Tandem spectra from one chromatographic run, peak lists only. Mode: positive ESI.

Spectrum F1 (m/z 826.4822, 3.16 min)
826.4820 = 17 / 571.2939 = 36 / 444.1906 = 65
384.2869 = 24 / 383.2834 = 100 / 359.1342 = 30
256.1769 = 44 / 213.1427 = 26 / 156.0797 = 55
116.0436 = 19

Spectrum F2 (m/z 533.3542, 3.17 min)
533.3540 = 100 / 492.3259 = 29 / 488.3499 = 31
487.3470 = 92 / 414.2714 = 15 / 336.2051 = 46
308.1725 = 34 / 224.1174 = 11 / 223.1142 = 81
195.0806 = 60

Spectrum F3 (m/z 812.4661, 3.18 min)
812.4657 = 10 / 741.4041 = 12 / 557.2766 = 16
445.1931 = 29 / 444.1902 = 100 / 360.1372 = 11
359.1335 = 50 / 331.1375 = 16 / 256.1769 = 57
116.0435 = 33

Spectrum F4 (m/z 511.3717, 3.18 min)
314.2221 = 5 / 296.2102 = 10 / 286.1888 = 5
268.1779 = 6 / 240.1809 = 4 / 198.1309 = 6
139.0880 = 9 / 133.0800 = 9 / 132.0768 = 100
86.0652 = 25

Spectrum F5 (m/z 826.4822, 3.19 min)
826.4811 = 19 / 571.2939 = 35 / 444.1902 = 64
384.2865 = 24 / 383.2833 = 100 / 359.1342 = 29
256.1770 = 40 / 213.1424 = 26 / 156.0795 = 54
116.0435 = 20

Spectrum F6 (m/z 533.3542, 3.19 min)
533.3539 = 100 / 492.3261 = 34 / 488.3500 = 30
487.3473 = 92 / 414.2708 = 20 / 336.2052 = 54
308.1724 = 24 / 224.1177 = 12 / 223.1144 = 98
195.0807 = 44

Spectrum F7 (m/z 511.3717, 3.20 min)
314.2216 = 5 / 296.2094 = 11 / 268.2150 = 4
268.1773 = 4 / 198.1302 = 8 / 170.1326 = 4
139.0877 = 10 / 133.0800 = 7 / 132.0769 = 100
86.0651 = 24

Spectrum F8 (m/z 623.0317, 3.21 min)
623.0320 = 100 / 558.0153 = 26 / 540.0040 = 89
477.9854 = 33 / 475.9898 = 17 / 455.9823 = 17
415.9662 = 11 / 413.9716 = 12 / 393.9638 = 17
331.9446 = 9

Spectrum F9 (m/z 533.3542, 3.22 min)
533.3536 = 82 / 492.3267 = 27 / 488.3506 = 26
487.3472 = 80 / 337.2085 = 11 / 336.2053 = 54
308.1727 = 15 / 224.1176 = 13 / 223.1142 = 100
195.0803 = 28

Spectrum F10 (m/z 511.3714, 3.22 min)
329.2337 = 4 / 314.2216 = 5 / 296.2104 = 11
268.2132 = 6 / 268.1774 = 4 / 198.1300 = 7
139.0876 = 11 / 133.0800 = 8 / 132.0768 = 100
86.0650 = 25

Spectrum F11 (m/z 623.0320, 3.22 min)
623.0314 = 100 / 558.0148 = 27 / 541.0062 = 11
540.0039 = 89 / 477.9858 = 33 / 475.9895 = 18
455.9833 = 16 / 415.9668 = 11 / 413.9716 = 13
393.9637 = 18

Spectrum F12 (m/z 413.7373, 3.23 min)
383.2815 = 25 / 359.1346 = 21 / 331.1383 = 41
310.1684 = 34 / 256.1776 = 35 / 182.0431 = 42
123.0908 = 23 / 121.0383 = 30 / 116.0435 = 51
100.0827 = 100

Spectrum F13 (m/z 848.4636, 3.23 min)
848.4645 = 100 / 846.3320 = 8 / 787.3098 = 2
786.3113 = 5 / 709.3491 = 4 / 708.3403 = 8
594.2812 = 3 / 593.2756 = 10 / 412.1649 = 2
212.0568 = 3

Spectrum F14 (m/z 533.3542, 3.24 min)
533.3538 = 70 / 492.3266 = 24 / 488.3511 = 23
487.3472 = 67 / 414.2708 = 8 / 337.2090 = 10
336.2054 = 51 / 224.1180 = 12 / 223.1141 = 100
195.0805 = 14

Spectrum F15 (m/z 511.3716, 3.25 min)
329.2346 = 4 / 314.2218 = 6 / 296.2106 = 15
268.2137 = 6 / 198.1303 = 8 / 170.1330 = 4
139.0874 = 14 / 133.0798 = 8 / 132.0767 = 100
86.0651 = 25

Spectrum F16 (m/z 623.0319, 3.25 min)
623.0311 = 100 / 558.0139 = 27 / 540.0037 = 85
477.9861 = 34 / 475.9899 = 18 / 455.9823 = 17
415.9669 = 12 / 413.9710 = 11 / 393.9643 = 20
331.9448 = 10

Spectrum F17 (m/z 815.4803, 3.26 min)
815.4820 = 97 / 743.4103 = 13 / 742.4070 = 37
741.4049 = 100 / 723.3945 = 14 / 668.3350 = 20
667.3325 = 57 / 643.3289 = 18 / 453.2047 = 14
444.1902 = 13

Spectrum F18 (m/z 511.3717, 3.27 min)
329.2340 = 4 / 314.2225 = 6 / 296.2110 = 11
268.2135 = 6 / 198.1308 = 9 / 170.1334 = 3
139.0876 = 15 / 133.0797 = 8 / 132.0767 = 100
86.0652 = 29

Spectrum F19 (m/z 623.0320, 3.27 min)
623.0320 = 100 / 558.0150 = 28 / 540.0041 = 83
477.9857 = 31 / 475.9909 = 15 / 455.9824 = 16
415.9671 = 11 / 413.9705 = 10 / 393.9639 = 18
331.9456 = 10

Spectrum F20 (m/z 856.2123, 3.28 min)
856.2109 = 63 / 822.2350 = 23 / 821.2388 = 15
820.2357 = 41 / 798.1870 = 13 / 796.1940 = 21
763.2139 = 15 / 762.2125 = 36 / 761.2142 = 40
760.2113 = 100

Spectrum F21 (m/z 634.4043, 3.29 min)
634.4047 = 100 / 602.3751 = 9 / 521.3194 = 6
489.2928 = 7 / 394.2148 = 14 / 380.1971 = 5
362.1859 = 22 / 262.1298 = 7 / 248.1119 = 11
132.0770 = 7

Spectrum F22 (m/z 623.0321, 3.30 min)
623.0317 = 100 / 558.0147 = 30 / 540.0048 = 89
477.9858 = 37 / 475.9897 = 23 / 455.9842 = 20
415.9674 = 15 / 413.9719 = 16 / 393.9637 = 23
331.9453 = 12

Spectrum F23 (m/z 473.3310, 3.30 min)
473.3304 = 65 / 361.2465 = 25 / 360.2430 = 100
238.0890 = 3

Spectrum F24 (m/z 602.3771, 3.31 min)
602.3763 = 100 / 599.4666 = 5 / 476.2784 = 8
475.2751 = 19 / 473.3296 = 3 / 363.1887 = 15
362.1865 = 69 / 263.1298 = 5 / 262.1289 = 32
196.1131 = 3

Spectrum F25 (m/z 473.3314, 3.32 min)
473.3309 = 58 / 361.2463 = 25 / 360.2428 = 100

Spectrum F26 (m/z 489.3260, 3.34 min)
489.3260 = 100 / 376.1667 = 22 / 375.1645 = 96
338.1849 = 32 / 333.2052 = 41 / 320.1038 = 19
319.0994 = 69 / 263.0330 = 33 / 225.0938 = 31
220.1144 = 13

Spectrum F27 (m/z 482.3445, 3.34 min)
450.2477 = 7 / 375.1649 = 38 / 326.2226 = 17
319.0978 = 26 / 298.2236 = 6 / 263.0326 = 16
139.0873 = 7 / 133.0790 = 8 / 132.0767 = 100
86.0647 = 38

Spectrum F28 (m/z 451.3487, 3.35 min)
451.3482 = 11 / 320.2480 = 17 / 313.2379 = 21
295.2265 = 22 / 267.2299 = 40 / 200.1464 = 56
183.1376 = 13 / 182.1342 = 100 / 132.0768 = 21
86.0651 = 23

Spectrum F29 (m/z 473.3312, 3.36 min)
473.3308 = 60 / 362.2490 = 3 / 361.2463 = 25
360.2428 = 100

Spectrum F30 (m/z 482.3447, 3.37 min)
450.2509 = 8 / 375.1643 = 28 / 326.2232 = 10
319.0998 = 33 / 268.1746 = 8 / 263.0338 = 10
182.1349 = 10 / 139.0893 = 8 / 132.0770 = 100
86.0653 = 42

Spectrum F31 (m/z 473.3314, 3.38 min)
473.3308 = 59 / 361.2463 = 23 / 360.2428 = 100

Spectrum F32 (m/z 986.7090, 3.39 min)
537.3581 = 5 / 536.3542 = 15 / 533.3568 = 3
475.3383 = 7 / 474.3346 = 37 / 473.3313 = 100

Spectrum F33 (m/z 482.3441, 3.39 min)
450.2485 = 10 / 418.2211 = 9 / 375.1649 = 21
326.2237 = 10 / 319.1004 = 14 / 240.1800 = 6
184.0780 = 8 / 139.0866 = 8 / 132.0768 = 100
86.0649 = 40

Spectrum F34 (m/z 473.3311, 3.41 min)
473.3310 = 61 / 361.2461 = 25 / 360.2428 = 100

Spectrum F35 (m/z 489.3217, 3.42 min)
489.3236 = 92 / 396.2583 = 31 / 375.1646 = 70
333.2053 = 29 / 319.0994 = 60 / 263.0325 = 29
225.0935 = 30 / 146.0578 = 29 / 132.0771 = 100
86.0650 = 26

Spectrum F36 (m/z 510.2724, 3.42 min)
465.2798 = 23 / 434.2371 = 31 / 432.2377 = 39
424.2570 = 46 / 398.2582 = 36 / 397.2624 = 25
396.2599 = 100 / 225.0940 = 20 / 162.0911 = 27
146.0578 = 50

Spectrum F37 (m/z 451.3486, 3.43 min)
451.3480 = 11 / 320.2482 = 17 / 313.2382 = 21
295.2263 = 21 / 267.2299 = 38 / 200.1464 = 55
183.1376 = 13 / 182.1341 = 100 / 132.0768 = 21
86.0651 = 23

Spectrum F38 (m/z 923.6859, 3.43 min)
892.2927 = 4 / 832.2709 = 5 / 475.3376 = 4
474.3343 = 28 / 473.3311 = 100

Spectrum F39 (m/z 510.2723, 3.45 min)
470.2613 = 35 / 465.2822 = 100 / 432.2373 = 41
424.2550 = 36 / 398.2587 = 28 / 396.2601 = 94
314.1388 = 93 / 225.0926 = 36 / 201.0472 = 48
146.0573 = 55

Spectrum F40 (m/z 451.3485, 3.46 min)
451.3489 = 10 / 320.2484 = 16 / 313.2375 = 21
295.2269 = 21 / 267.2299 = 40 / 200.1463 = 56
183.1376 = 15 / 182.1342 = 100 / 132.0768 = 22
86.0652 = 24

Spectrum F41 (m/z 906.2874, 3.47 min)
906.2866 = 44 / 846.2683 = 47 / 622.2248 = 40
593.0753 = 46 / 591.0787 = 59 / 367.0329 = 61
214.0359 = 97 / 196.0237 = 100 / 171.9858 = 59
140.0827 = 92

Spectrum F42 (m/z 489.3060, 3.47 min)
396.2606 = 11 / 375.1636 = 29 / 319.0984 = 20
274.1425 = 8 / 263.0326 = 9 / 198.1304 = 10
139.0870 = 19 / 133.0797 = 11 / 132.0767 = 100
86.0647 = 31

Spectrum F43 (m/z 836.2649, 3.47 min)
836.2640 = 100 / 778.2427 = 42 / 777.2468 = 35
776.2435 = 90 / 740.2667 = 40 / 571.2944 = 22
473.3318 = 42 / 444.1893 = 36 / 397.2988 = 53
156.0789 = 31

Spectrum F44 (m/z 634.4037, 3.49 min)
634.4053 = 100 / 602.3777 = 11 / 507.3030 = 10
475.2711 = 10 / 394.2150 = 16 / 362.1860 = 22
262.1285 = 26 / 216.0156 = 7 / 198.0396 = 12
174.0008 = 11

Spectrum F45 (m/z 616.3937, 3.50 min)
616.3930 = 100 / 540.0040 = 13 / 503.3073 = 6
489.2931 = 15 / 477.9875 = 7 / 377.2072 = 13
376.2021 = 54 / 262.1275 = 23 / 197.1179 = 10
196.1138 = 13

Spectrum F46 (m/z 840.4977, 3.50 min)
838.2615 = 83 / 837.2698 = 53 / 778.2437 = 71
777.2458 = 59 / 571.2919 = 39 / 444.1905 = 66
397.2987 = 100 / 270.1941 = 33 / 213.1430 = 31
156.0794 = 51

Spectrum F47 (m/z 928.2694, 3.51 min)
928.2697 = 100 / 894.2914 = 23 / 893.2934 = 26
892.2931 = 54 / 870.2463 = 13 / 868.2495 = 17
835.2736 = 13 / 834.2692 = 31 / 833.2747 = 33
832.2706 = 72

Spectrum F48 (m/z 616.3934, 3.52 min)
616.3928 = 100 / 540.0050 = 11 / 503.3089 = 8
489.2921 = 12 / 477.9839 = 5 / 377.2051 = 13
376.2024 = 61 / 262.1281 = 28 / 197.1173 = 6
196.1149 = 12

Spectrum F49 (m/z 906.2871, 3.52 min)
848.2617 = 37 / 846.2670 = 50 / 593.0740 = 33
591.0771 = 58 / 367.0336 = 65 / 214.0364 = 100
200.1107 = 42 / 196.0247 = 86 / 171.9849 = 60
140.0825 = 75

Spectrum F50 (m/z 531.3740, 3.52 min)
531.3746 = 100 / 494.2632 = 10 / 418.2874 = 31
414.2585 = 16 / 412.2551 = 42 / 387.2623 = 14
386.2592 = 58 / 343.2270 = 31 / 248.1476 = 24
146.0576 = 11

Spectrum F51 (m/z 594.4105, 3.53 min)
482.2880 = 3 / 240.1444 = 4 / 225.1514 = 10
224.1482 = 86 / 211.1344 = 13 / 210.1317 = 100
152.0472 = 4

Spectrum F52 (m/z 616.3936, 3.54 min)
616.3926 = 100 / 540.0023 = 8 / 503.3053 = 10
489.2909 = 11 / 477.9849 = 5 / 377.2062 = 16
376.2025 = 68 / 263.1304 = 5 / 262.1279 = 29
196.1145 = 7

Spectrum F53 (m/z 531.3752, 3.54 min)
531.3739 = 83 / 494.2613 = 23 / 448.2339 = 19
434.2385 = 18 / 418.2872 = 26 / 414.2536 = 37
412.2557 = 100 / 386.2596 = 43 / 343.2268 = 24
146.0578 = 25

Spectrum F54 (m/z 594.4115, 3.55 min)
482.2857 = 7 / 240.1438 = 5 / 225.1511 = 14
224.1482 = 95 / 211.1348 = 14 / 210.1314 = 100
152.0476 = 5

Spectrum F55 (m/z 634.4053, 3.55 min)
634.4041 = 100 / 632.3826 = 35 / 631.3760 = 76
602.3763 = 12 / 475.2773 = 11 / 394.2132 = 21
367.1484 = 9 / 366.1425 = 9 / 362.1871 = 25
262.1288 = 17

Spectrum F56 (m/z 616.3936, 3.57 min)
616.3931 = 100 / 540.0042 = 10 / 504.3105 = 4
503.3083 = 11 / 489.2882 = 9 / 477.9868 = 4
377.2068 = 14 / 376.2020 = 67 / 263.1318 = 4
262.1281 = 35

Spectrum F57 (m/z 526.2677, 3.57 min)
494.2580 = 12 / 434.2356 = 11 / 432.2377 = 14
424.2560 = 15 / 412.2555 = 44 / 396.2596 = 28
226.0912 = 29 / 198.0940 = 73 / 162.0906 = 17
146.0576 = 100

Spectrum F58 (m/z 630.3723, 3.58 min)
630.3730 = 100 / 503.2732 = 6 / 493.2497 = 15
477.2910 = 11 / 390.1813 = 6 / 366.1460 = 19
253.0540 = 12 / 224.1486 = 6 / 211.1347 = 9
210.1308 = 24

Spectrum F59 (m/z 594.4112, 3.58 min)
482.2851 = 5 / 240.1446 = 6 / 225.1514 = 16
224.1481 = 100 / 211.1348 = 15 / 210.1315 = 82
194.1355 = 3 / 152.0471 = 6

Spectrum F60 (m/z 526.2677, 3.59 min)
434.2350 = 9 / 432.2372 = 15 / 424.2565 = 13
412.2554 = 20 / 398.2567 = 10 / 396.2595 = 28
226.0916 = 29 / 198.0942 = 77 / 162.0906 = 16
146.0577 = 100

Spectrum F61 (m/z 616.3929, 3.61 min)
616.3922 = 100 / 558.0134 = 12 / 540.0023 = 23
503.3066 = 11 / 489.2936 = 10 / 477.9861 = 7
475.9932 = 7 / 377.2040 = 14 / 376.2012 = 56
262.1270 = 30

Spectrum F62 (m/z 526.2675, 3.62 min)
434.2353 = 10 / 432.2378 = 15 / 424.2559 = 14
412.2556 = 23 / 398.2572 = 9 / 396.2596 = 32
226.0910 = 30 / 198.0941 = 75 / 162.0907 = 16
146.0578 = 100

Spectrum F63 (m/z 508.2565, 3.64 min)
508.2567 = 17 / 476.2285 = 14 / 450.2317 = 21
448.2330 = 32 / 442.2496 = 9 / 440.2513 = 43
414.2539 = 29 / 413.2601 = 24 / 412.2556 = 100
162.0909 = 28

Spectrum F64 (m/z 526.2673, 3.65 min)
440.2517 = 22 / 432.2377 = 22 / 424.2563 = 21
412.2555 = 56 / 398.2563 = 16 / 396.2598 = 51
226.0909 = 24 / 198.0941 = 60 / 162.0907 = 28
146.0577 = 100

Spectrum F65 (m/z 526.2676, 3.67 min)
440.2512 = 36 / 432.2381 = 38 / 424.2561 = 35
414.2545 = 26 / 412.2552 = 90 / 396.2599 = 78
226.0916 = 26 / 198.0940 = 72 / 162.0908 = 40
146.0577 = 100

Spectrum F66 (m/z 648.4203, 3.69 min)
648.4197 = 100 / 616.3920 = 10 / 535.3347 = 6
521.3171 = 7 / 489.2887 = 7 / 408.2298 = 20
377.2056 = 5 / 376.2028 = 24 / 294.1552 = 5
262.1280 = 23

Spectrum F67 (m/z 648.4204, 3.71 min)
648.4194 = 100 / 616.3926 = 9 / 521.3184 = 7
503.3056 = 6 / 489.2886 = 5 / 409.2331 = 5
408.2299 = 21 / 377.2059 = 6 / 376.2026 = 24
262.1283 = 22

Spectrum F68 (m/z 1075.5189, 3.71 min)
551.2509 = 17 / 550.2472 = 63 / 549.2530 = 29
548.2493 = 100 / 514.2693 = 21 / 512.2723 = 66
494.2606 = 28 / 412.2549 = 21 / 280.1040 = 23
153.0295 = 19

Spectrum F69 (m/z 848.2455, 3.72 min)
846.4479 = 42 / 790.2214 = 31 / 788.2201 = 42
577.0798 = 30 / 575.0833 = 51 / 564.1829 = 36
351.0388 = 46 / 198.0399 = 100 / 171.9856 = 57
126.0653 = 41

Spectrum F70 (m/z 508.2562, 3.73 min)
508.2546 = 20 / 476.2315 = 18 / 450.2310 = 21
448.2334 = 36 / 441.2534 = 15 / 440.2505 = 41
414.2526 = 28 / 413.2588 = 30 / 412.2557 = 100
162.0908 = 33

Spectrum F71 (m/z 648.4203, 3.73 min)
648.4199 = 100 / 616.3930 = 9 / 535.3362 = 5
521.3181 = 6 / 503.3061 = 6 / 489.2912 = 5
408.2297 = 22 / 376.2023 = 24 / 294.1553 = 6
262.1277 = 22

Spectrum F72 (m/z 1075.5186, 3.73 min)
551.2508 = 16 / 550.2471 = 62 / 549.2535 = 28
548.2498 = 100 / 514.2709 = 21 / 513.2765 = 16
512.2729 = 67 / 494.2612 = 30 / 412.2547 = 22
153.0298 = 17

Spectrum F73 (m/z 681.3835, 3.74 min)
681.3843 = 100 / 679.3964 = 3 / 507.2897 = 10
426.2126 = 6 / 425.2091 = 26 / 279.1477 = 4
251.1122 = 4 / 171.1333 = 4 / 170.1329 = 8
132.0750 = 7

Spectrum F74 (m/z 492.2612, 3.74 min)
460.2335 = 19 / 434.2357 = 34 / 433.2409 = 18
432.2375 = 48 / 426.2550 = 13 / 424.2573 = 52
398.2613 = 31 / 397.2629 = 23 / 396.2600 = 100
162.0913 = 20

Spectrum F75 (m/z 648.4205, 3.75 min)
648.4197 = 100 / 616.3944 = 9 / 535.3339 = 6
503.3065 = 8 / 489.2895 = 5 / 409.2334 = 7
408.2299 = 25 / 377.2068 = 6 / 376.2021 = 27
262.1277 = 24

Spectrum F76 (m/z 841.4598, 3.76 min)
841.4601 = 100 / 808.2599 = 2 / 806.2520 = 3
769.4345 = 3 / 667.3699 = 3 / 585.2682 = 2
458.1719 = 5 / 439.2249 = 4 / 425.2107 = 8
383.2830 = 3

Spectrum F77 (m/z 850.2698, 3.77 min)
850.2790 = 100 / 792.2588 = 30 / 791.2612 = 26
790.2581 = 65 / 788.2313 = 20 / 754.2809 = 38
575.0828 = 14 / 198.0405 = 40 / 171.9854 = 24
126.0660 = 17

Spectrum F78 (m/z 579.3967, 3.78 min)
579.3961 = 100 / 534.3947 = 24 / 533.3913 = 74
506.3438 = 15 / 354.2175 = 28 / 322.1901 = 60
280.1028 = 74 / 241.1261 = 29 / 209.0980 = 48
198.0948 = 31

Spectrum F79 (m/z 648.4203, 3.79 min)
648.4205 = 100 / 616.3909 = 9 / 535.3370 = 6
503.3063 = 8 / 409.2347 = 6 / 408.2305 = 18
377.2095 = 5 / 376.2016 = 20 / 294.1573 = 5
262.1281 = 26

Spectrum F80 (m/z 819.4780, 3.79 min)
243.1441 = 18 / 229.1280 = 13 / 225.1324 = 11
211.1158 = 12 / 207.1204 = 12 / 175.0764 = 25
143.0463 = 100 / 115.0478 = 27 / 111.0159 = 37
99.0146 = 22

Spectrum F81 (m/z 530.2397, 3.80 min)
496.2614 = 21 / 495.2643 = 16 / 494.2617 = 65
458.2839 = 8 / 415.2587 = 7 / 414.2572 = 33
413.2589 = 26 / 412.2559 = 100 / 386.2605 = 9
376.2773 = 12

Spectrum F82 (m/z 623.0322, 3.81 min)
623.0314 = 100 / 558.0144 = 30 / 541.0071 = 10
540.0047 = 83 / 477.9863 = 34 / 475.9901 = 19
455.9836 = 18 / 415.9654 = 12 / 393.9645 = 16
331.9452 = 11

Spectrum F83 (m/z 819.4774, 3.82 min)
243.1432 = 18 / 229.1274 = 16 / 225.1323 = 10
211.1158 = 10 / 193.1037 = 13 / 175.0761 = 22
143.0466 = 100 / 115.0482 = 26 / 111.0164 = 41
99.0147 = 21

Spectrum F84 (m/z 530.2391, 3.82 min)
496.2600 = 23 / 495.2646 = 18 / 494.2610 = 63
458.2835 = 6 / 448.2347 = 6 / 415.2561 = 6
414.2540 = 30 / 413.2592 = 26 / 412.2555 = 100
376.2775 = 10

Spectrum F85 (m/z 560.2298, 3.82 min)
515.3792 = 11 / 468.1971 = 15 / 466.2001 = 15
446.2168 = 16 / 432.2195 = 13 / 430.2218 = 22
226.0910 = 29 / 198.0941 = 69 / 162.0907 = 18
146.0576 = 100

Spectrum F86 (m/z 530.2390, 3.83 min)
496.2593 = 19 / 495.2637 = 16 / 494.2607 = 58
458.2835 = 5 / 448.2330 = 6 / 415.2567 = 6
414.2538 = 28 / 413.2592 = 25 / 412.2554 = 100
376.2772 = 9

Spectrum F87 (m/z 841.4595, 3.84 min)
841.4592 = 100 / 769.4406 = 2 / 741.4057 = 2
668.3668 = 1 / 667.3671 = 2 / 643.3283 = 1
440.2256 = 1 / 439.2246 = 3 / 426.2135 = 2
425.2094 = 8

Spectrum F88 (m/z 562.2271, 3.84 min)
515.3792 = 18 / 466.1997 = 19 / 448.2160 = 23
446.2177 = 36 / 432.2196 = 19 / 430.2228 = 29
226.0909 = 22 / 198.0939 = 53 / 162.0907 = 27
146.0578 = 100

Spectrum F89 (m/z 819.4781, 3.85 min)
471.2892 = 10 / 243.1440 = 19 / 229.1275 = 19
225.1331 = 11 / 193.1038 = 11 / 175.0763 = 27
143.0464 = 100 / 115.0481 = 29 / 111.0165 = 48
99.0146 = 23

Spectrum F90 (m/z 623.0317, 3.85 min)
623.0316 = 100 / 558.0157 = 28 / 540.0040 = 87
477.9856 = 34 / 475.9900 = 19 / 455.9822 = 18
415.9673 = 12 / 413.9712 = 13 / 393.9647 = 20
331.9446 = 10

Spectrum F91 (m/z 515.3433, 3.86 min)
515.3428 = 100 / 402.2559 = 11 / 365.2046 = 4
364.2020 = 23 / 360.2263 = 6 / 359.2225 = 26
280.1020 = 6 / 264.1437 = 5 / 251.1115 = 25
246.1317 = 20

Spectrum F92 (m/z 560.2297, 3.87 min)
515.3787 = 37 / 466.2000 = 30 / 448.2161 = 33
446.2173 = 71 / 432.2192 = 30 / 430.2223 = 51
223.1144 = 29 / 198.0940 = 72 / 162.0906 = 47
146.0578 = 100

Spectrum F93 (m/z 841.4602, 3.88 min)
841.4594 = 100 / 769.4349 = 2 / 741.4038 = 3
668.3701 = 1 / 667.3607 = 3 / 643.3282 = 1
440.2271 = 1 / 439.2272 = 4 / 426.2127 = 1
425.2097 = 6

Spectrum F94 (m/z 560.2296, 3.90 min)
515.3792 = 56 / 474.2125 = 37 / 466.2002 = 41
448.2153 = 47 / 446.2180 = 100 / 430.2218 = 67
223.1141 = 45 / 198.0938 = 42 / 162.0907 = 56
146.0577 = 79

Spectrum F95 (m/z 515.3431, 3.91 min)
515.3426 = 100 / 402.2559 = 9 / 364.2023 = 24
359.2224 = 28 / 280.1032 = 49 / 251.1114 = 22
246.1320 = 15 / 220.0772 = 12 / 198.0943 = 31
146.0581 = 8

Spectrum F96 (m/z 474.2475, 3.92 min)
441.2704 = 4 / 440.2672 = 31 / 439.2729 = 25
438.2693 = 100 / 403.2948 = 13 / 402.2915 = 51

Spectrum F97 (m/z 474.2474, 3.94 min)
441.2707 = 4 / 440.2673 = 31 / 439.2726 = 25
438.2693 = 100 / 403.2949 = 12 / 402.2917 = 48

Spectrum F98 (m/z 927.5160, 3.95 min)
477.2477 = 3 / 476.2446 = 14 / 475.2505 = 6
474.2470 = 22 / 441.2710 = 7 / 440.2677 = 30
439.2734 = 25 / 438.2698 = 100 / 402.2917 = 6

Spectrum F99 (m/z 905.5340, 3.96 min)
454.2622 = 60 / 453.2679 = 26 / 452.2647 = 100
436.2511 = 20 / 434.2538 = 33 / 422.2348 = 47
421.2410 = 19 / 420.2377 = 77 / 416.2871 = 35
384.2596 = 30

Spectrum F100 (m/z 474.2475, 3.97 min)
441.2706 = 4 / 440.2672 = 31 / 439.2730 = 25
438.2696 = 100 / 403.2951 = 11 / 402.2917 = 45

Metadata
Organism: Moorena bouillonii
Instrument: impact HD
Latitude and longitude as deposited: 16.85 N, 112.35 E
Extract: dichloromethane-methanol (2:1)
Material: cyanobacterial biomass
Setting: Paracel Islands
Shrimp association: shrimp
Project: Moorena bouillonii extracts
